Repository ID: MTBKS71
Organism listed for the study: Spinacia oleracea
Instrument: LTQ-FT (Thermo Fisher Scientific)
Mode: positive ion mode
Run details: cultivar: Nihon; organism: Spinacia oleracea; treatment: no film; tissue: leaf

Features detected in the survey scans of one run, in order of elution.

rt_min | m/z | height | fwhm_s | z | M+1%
35.53 | 789.743 | 1.3e4 | 35 | - | -
35.53 | 304.640 | 8.2e3 | 46 | - | -
35.56 | 502.571 | 1.2e4 | 42 | - | -
35.56 | 394.872 | 1.1e4 | 20 | - | -
35.56 | 552.813 | 1.1e4 | 15 | - | -
35.56 | 425.248 | 9.0e3 | 11 | - | -
35.59 | 691.024 | 1.7e4 | 15 | - | -
35.59 | 614.247 | 1.6e4 | 18 | - | -
35.59 | 552.821 | 1.4e4 | 20 | - | -
35.62 | 614.240 | 1.4e4 | 11 | - | -
35.62 | 1382.002 | 9.5e3 | 11 | - | -
35.62 | 1105.619 | 9.5e3 | 35 | - | -
35.62 | 460.686 | 9.1e3 | 20 | - | -
35.65 | 309.998 | 1.4e4 | 28 | - | -
35.65 | 382.030 | 8.1e3 | 48 | - | -
35.68 | 394.877 | 1.0e4 | 22 | - | -
35.71 | 760.514 | 1.2e4 | 67 | 1 | 48
35.71 | 789.727 | 1.2e4 | 20 | - | -
35.80 | 541.282 | 2.6e4 | 48 | - | -
35.80 | 394.883 | 8.1e3 | 35 | - | -
35.83 | 691.039 | 1.7e4 | 17 | - | -
35.83 | 425.263 | 1.2e4 | 15 | - | -
35.83 | 502.581 | 1.1e4 | 9 | - | -
35.83 | 394.887 | 1.1e4 | 33 | - | -
35.86 | 236.184 | 2.3e4 | 26 | - | -
35.86 | 765.444 | 1.7e4 | 10 | 1 | 54
35.86 | 308.001 | 1.5e4 | 46 | - | -
35.90 | 914.513 | 3.2e4 | 11 | 1 | 54
35.90 | 1259.158 | 1.1e4 | 12 | - | -
35.99 | 541.282 | 2.3e4 | 24 | - | -
35.99 | 309.998 | 1.3e4 | 16 | - | -
36.03 | 1461.433 | 1.0e4 | 10 | 3 | 167
36.06 | 1455.424 | 3.3e4 | 12 | 3 | 281
36.06 | 350.117 | 2.4e4 | 50 | 1 | 20
36.06 | 614.258 | 1.8e4 | 10 | - | -
36.06 | 789.755 | 1.3e4 | 12 | - | -
36.06 | 1462.435 | 9.8e3 | 12 | - | -
36.06 | 502.578 | 9.5e3 | 14 | - | -
36.06 | 425.260 | 9.2e3 | 29 | - | -
36.06 | 460.698 | 8.8e3 | 10 | - | -
36.10 | 552.837 | 1.6e4 | 29 | - | -
36.10 | 921.373 | 1.2e4 | 23 | - | -
36.10 | 1105.638 | 1.1e4 | 8 | - | -
36.10 | 614.247 | 8.1e3 | 18 | - | -
36.13 | 691.025 | 8.1e3 | 14 | - | -
36.16 | 552.849 | 1.7e4 | 44 | - | -
36.19 | 236.184 | 2.5e4 | 18 | - | -
36.23 | 691.054 | 2.3e4 | 50 | - | -
36.23 | 614.273 | 2.3e4 | 33 | - | -
36.23 | 394.898 | 1.3e4 | 20 | - | -
36.23 | 460.711 | 1.2e4 | 30 | - | -
36.23 | 921.401 | 1.2e4 | 32 | - | -
36.26 | 225.796 | 1.8e4 | 8 | - | -
36.26 | 425.265 | 1.5e4 | 27 | - | -
36.26 | 394.891 | 1.5e4 | 8 | - | -
36.26 | 1382.061 | 1.4e4 | 34 | - | -
36.26 | 460.704 | 1.2e4 | 50 | - | -
36.26 | 1026.489 | 1.0e4 | 12 | 1 | 75
36.29 | 1285.654 | 3.0e4 | 12 | 1 | 81
36.29 | 1335.736 | 2.2e4 | 8 | - | -
36.29 | 1485.770 | 2.0e4 | 10 | 1 | 82
36.29 | 552.855 | 1.8e4 | 20 | - | -
36.29 | 338.693 | 1.4e4 | 10 | - | -
36.29 | 502.598 | 1.3e4 | 14 | - | -
36.29 | 715.332 | 1.2e4 | 16 | 1 | 44
36.29 | 425.276 | 1.2e4 | 16 | - | -
36.29 | 368.573 | 9.0e3 | 20 | - | -
36.29 | 747.429 | 8.1e3 | 10 | - | -
36.33 | 699.358 | 1.9e4 | 14 | 1 | 45
36.33 | 1148.603 | 1.8e4 | 10 | 2 | 116
36.33 | 541.281 | 1.8e4 | 19 | 3 | 63
36.33 | 789.782 | 1.7e4 | 23 | - | -
36.33 | 736.413 | 1.4e4 | 8 | - | -
36.33 | 614.298 | 1.4e4 | 10 | - | -
36.33 | 552.871 | 1.3e4 | 12 | - | -
36.33 | 552.863 | 1.3e4 | 15 | - | -
36.33 | 614.290 | 1.2e4 | 19 | - | -
36.33 | 659.346 | 1.2e4 | 10 | - | -
36.33 | 610.213 | 1.2e4 | 40 | 1 | 37
36.33 | 394.904 | 1.0e4 | 22 | - | -
36.33 | 1382.119 | 9.5e3 | 16 | - | -
36.33 | 394.909 | 8.5e3 | 8 | - | -
36.33 | 1215.117 | 8.5e3 | 22 | - | -
36.33 | 677.397 | 8.4e3 | 10 | - | -
36.36 | 460.718 | 9.3e3 | 10 | - | -
36.40 | 826.424 | 3.0e4 | 32 | 1 | 45
36.40 | 552.838 | 1.6e4 | 13 | - | -
36.40 | 809.368 | 1.1e4 | 26 | - | -
36.40 | 502.585 | 1.0e4 | 22 | - | -
36.40 | 368.565 | 1.0e4 | 38 | - | -
36.43 | 840.403 | 2.3e4 | 28 | 1 | 38
36.47 | 249.206 | 1.9e4 | 16 | - | -
36.47 | 309.998 | 1.5e4 | 34 | - | -
36.47 | 394.894 | 1.4e4 | 30 | - | -
36.47 | 502.593 | 1.3e4 | 42 | - | -
36.50 | 308.001 | 1.6e4 | 24 | - | -
36.50 | 266.233 | 1.6e4 | 20 | - | -
36.50 | 425.271 | 1.2e4 | 21 | - | -
36.50 | 368.569 | 9.0e3 | 32 | - | -
36.50 | 823.345 | 8.7e3 | 28 | - | -
36.54 | 789.771 | 1.8e4 | 36 | - | -
36.57 | 508.341 | 2.5e4 | 34 | 1 | 38
36.60 | 766.206 | 1.6e4 | 14 | 1 | 34
36.63 | 404.207 | 2.7e4 | 10 | 1 | 23
36.63 | 790.382 | 1.9e4 | 7 | 1 | 72
36.63 | 995.456 | 1.6e4 | 14 | 1 | 54
36.63 | 614.278 | 1.2e4 | 11 | - | -
36.63 | 691.061 | 1.1e4 | 9 | - | -
36.63 | 621.354 | 1.0e4 | 7 | - | -
36.67 | 1105.653 | 1.0e4 | 22 | - | -
36.70 | 541.282 | 2.9e4 | 31 | - | -
36.70 | 236.184 | 2.9e4 | 11 | - | -
36.70 | 552.842 | 1.4e4 | 13 | - | -
36.76 | 541.615 | 1.1e4 | 17 | - | -
36.76 | 798.465 | 7.9e3 | 8 | - | -
36.79 | 614.245 | 1.4e4 | 9 | - | -
36.82 | 381.036 | 1.1e4 | 70 | - | -
36.85 | 309.998 | 1.4e4 | 18 | - | -
36.85 | 382.030 | 1.1e4 | 84 | - | -
36.89 | 1095.568 | 2.5e4 | 9 | 1 | 63
36.89 | 236.184 | 2.2e4 | 15 | - | -
36.89 | 1054.062 | 1.3e4 | 13 | 2 | 79
36.89 | 325.238 | 1.2e4 | 11 | - | -
36.89 | 836.403 | 8.5e3 | 9 | - | -
36.92 | 1163.659 | 2.6e4 | 9 | - | -
36.92 | 394.871 | 1.8e4 | 25 | - | -
36.92 | 425.245 | 1.3e4 | 23 | - | -
36.92 | 607.267 | 9.5e3 | 16 | - | -
36.95 | 552.832 | 3.2e4 | 13 | - | -
36.95 | 394.882 | 2.4e4 | 18 | - | -
36.95 | 502.575 | 2.4e4 | 13 | - | -
36.95 | 425.255 | 2.3e4 | 16 | - | -
36.95 | 225.796 | 2.3e4 | 6 | - | -
36.95 | 460.695 | 2.2e4 | 20 | - | -
36.95 | 715.332 | 1.5e4 | 12 | - | -
36.95 | 345.522 | 1.0e4 | 18 | - | -
36.95 | 378.030 | 8.4e3 | 49 | - | -
36.98 | 736.413 | 2.9e4 | 9 | 1 | 35
36.98 | 789.760 | 2.8e4 | 7 | - | -
36.98 | 699.358 | 2.8e4 | 12 | 1 | 30
36.98 | 1148.603 | 2.8e4 | 14 | 2 | 85
36.98 | 614.272 | 2.1e4 | 11 | - | -
36.98 | 502.579 | 2.0e4 | 36 | - | -
36.98 | 552.845 | 1.9e4 | 9 | - | -
36.98 | 394.887 | 1.9e4 | 11 | - | -
36.98 | 338.693 | 1.7e4 | 12 | 2 | 40
36.98 | 425.264 | 1.7e4 | 17 | - | -
36.98 | 368.557 | 1.6e4 | 25 | - | -
36.98 | 460.703 | 1.5e4 | 23 | - | -
36.98 | 1026.487 | 1.0e4 | 12 | - | -
36.98 | 1052.411 | 1.0e4 | 11 | - | -
37.01 | 691.016 | 2.6e4 | 20 | - | -
37.01 | 921.362 | 2.4e4 | 9 | - | -
37.01 | 253.080 | 1.7e4 | 12 | 1 | 25
37.01 | 425.259 | 1.7e4 | 14 | - | -
37.01 | 368.548 | 1.6e4 | 20 | - | -
37.01 | 789.721 | 1.6e4 | 9 | - | -
37.01 | 308.001 | 1.5e4 | 27 | - | -
37.01 | 747.429 | 1.1e4 | 11 | - | -
37.01 | 327.679 | 1.1e4 | 17 | - | -
37.01 | 1054.407 | 1.0e4 | 12 | - | -
37.01 | 515.311 | 9.5e3 | 9 | - | -
37.04 | 368.552 | 2.6e4 | 9 | - | -
37.04 | 345.515 | 1.8e4 | 14 | - | -
37.04 | 325.192 | 1.3e4 | 12 | - | -
37.04 | 614.220 | 8.1e3 | 21 | - | -
37.06 | 552.824 | 3.2e4 | 12 | - | -
37.06 | 861.362 | 2.5e4 | 14 | 1 | 44
37.06 | 394.878 | 2.4e4 | 16 | - | -
37.06 | 502.569 | 2.3e4 | 11 | - | -
37.06 | 460.688 | 2.3e4 | 10 | - | -
37.06 | 345.518 | 9.1e3 | 11 | - | -
37.09 | 963.045 | 1.1e4 | 19 | - | -
37.12 | 1105.652 | 1.5e4 | 12 | - | -
37.12 | 394.889 | 9.9e3 | 14 | - | -
37.24 | 350.117 | 2.4e4 | 32 | - | -
37.24 | 308.001 | 1.6e4 | 16 | - | -
37.24 | 541.615 | 1.1e4 | 19 | - | -
37.26 | 611.289 | 2.4e4 | 262 | 1 | 15
37.26 | 963.297 | 1.8e4 | 21 | - | -
37.29 | 963.046 | 1.2e4 | 22 | 2 | 120
37.29 | 962.797 | 8.4e3 | 20 | - | -
37.33 | 236.184 | 2.5e4 | 33 | - | -
37.33 | 921.371 | 1.1e4 | 13 | - | -
37.33 | 1382.020 | 1.0e4 | 13 | - | -
37.36 | 502.571 | 1.1e4 | 7 | - | -
37.39 | 309.998 | 1.5e4 | 25 | - | -
37.42 | 599.411 | 3.0e4 | 13 | 1 | 43
37.44 | 325.238 | 1.4e4 | 9 | - | -
37.44 | 1095.567 | 1.3e4 | 9 | 1 | 67
37.44 | 962.564 | 1.2e4 | 7 | - | -
37.44 | 394.892 | 1.2e4 | 26 | - | -
37.47 | 308.001 | 1.6e4 | 37 | - | -
37.47 | 691.085 | 8.6e3 | 7 | - | -
37.47 | 614.298 | 8.3e3 | 11 | - | -
37.51 | 1105.668 | 9.8e3 | 33 | - | -
37.54 | 350.117 | 2.3e4 | 18 | - | -
37.54 | 691.054 | 1.8e4 | 53 | - | -
37.54 | 552.844 | 1.6e4 | 42 | - | -
37.54 | 502.588 | 1.2e4 | 17 | - | -
